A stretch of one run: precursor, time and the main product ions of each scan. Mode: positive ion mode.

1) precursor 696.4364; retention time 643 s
609.3454/41; 634.3873/62; 635.3533/290; 652.1202/157; 653.2455/50; 660.1786/136; 661.2366/109; 678.0995/999; 679.0156/240; 686.9719/95

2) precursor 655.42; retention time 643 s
549.4437/35; 593.0215/39; 602.1433/32; 611.1084/156; 619.0522/55; 620.3279/35; 637.1591/999; 638.2910/562; 646.0341/67; 646.8193/84

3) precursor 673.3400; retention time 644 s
611.2441/88; 619.2095/90; 628.3348/150; 629.2639/250; 637.0162/118; 654.5074/241; 655.1459/999; 656.1262/300; 663.7477/85; 664.4377/88

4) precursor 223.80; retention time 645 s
163.0554/311; 165.0910/157; 177.0393/286; 178.1010/131; 181.0536/141; 182.0986/350; 195.0733/180; 205.0216/881; 206.0239/999; 206.9862/146

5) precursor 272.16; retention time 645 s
160.0207/42; 198.0701/20; 210.1037/27; 226.0098/103; 226.9682/23; 228.1481/24; 236.0606/156; 244.1162/37; 254.1375/999; 255.0018/20

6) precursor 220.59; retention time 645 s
161.0072/122; 174.0701/148; 175.0295/187; 177.0160/158; 178.1940/139; 179.0860/122; 192.0083/160; 193.0892/117; 202.0123/999; 203.0423/751

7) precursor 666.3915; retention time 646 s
603.2186/45; 604.3420/63; 622.2390/129; 623.4356/35; 630.1132/69; 631.2202/144; 648.1956/535; 649.1868/999; 656.8683/59; 657.6000/46

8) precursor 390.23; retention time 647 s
220.0412/257; 326.1184/39; 328.3289/105; 330.2018/105; 344.2205/63; 346.2957/999; 347.1431/95; 354.1775/107; 372.2074/772; 373.1883/142

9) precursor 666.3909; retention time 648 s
323.2177/33; 603.0994/34; 605.3789/41; 623.1075/62; 631.1149/146; 632.1378/97; 648.7602/156; 649.3098/999; 650.1745/474; 658.7135/34

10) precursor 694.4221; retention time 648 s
630.9550/108; 632.2261/125; 649.1982/552; 650.2382/184; 658.4167/110; 676.1663/999; 676.7828/240; 677.3768/259; 684.6999/84; 685.2794/231

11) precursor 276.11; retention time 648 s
208.0601/65; 216.0799/115; 218.0132/154; 230.0725/278; 232.1031/139; 234.1026/112; 244.0899/108; 248.0128/145; 258.0785/999; 259.1350/118

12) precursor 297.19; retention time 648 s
109.0393/140; 155.0062/96; 173.0384/107; 203.1348/89; 237.0890/379; 251.1463/190; 253.2298/113; 278.2199/147; 279.1674/999; 280.1366/151

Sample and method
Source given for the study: Coral reef sea water
Mass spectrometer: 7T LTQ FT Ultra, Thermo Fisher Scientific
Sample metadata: material: seawater dissolved organic matter extract; method: reverse phase LC, positive ESI, FT-ICR; treatment: off reef seawater; setting: near-shore hard bottom reef
Study: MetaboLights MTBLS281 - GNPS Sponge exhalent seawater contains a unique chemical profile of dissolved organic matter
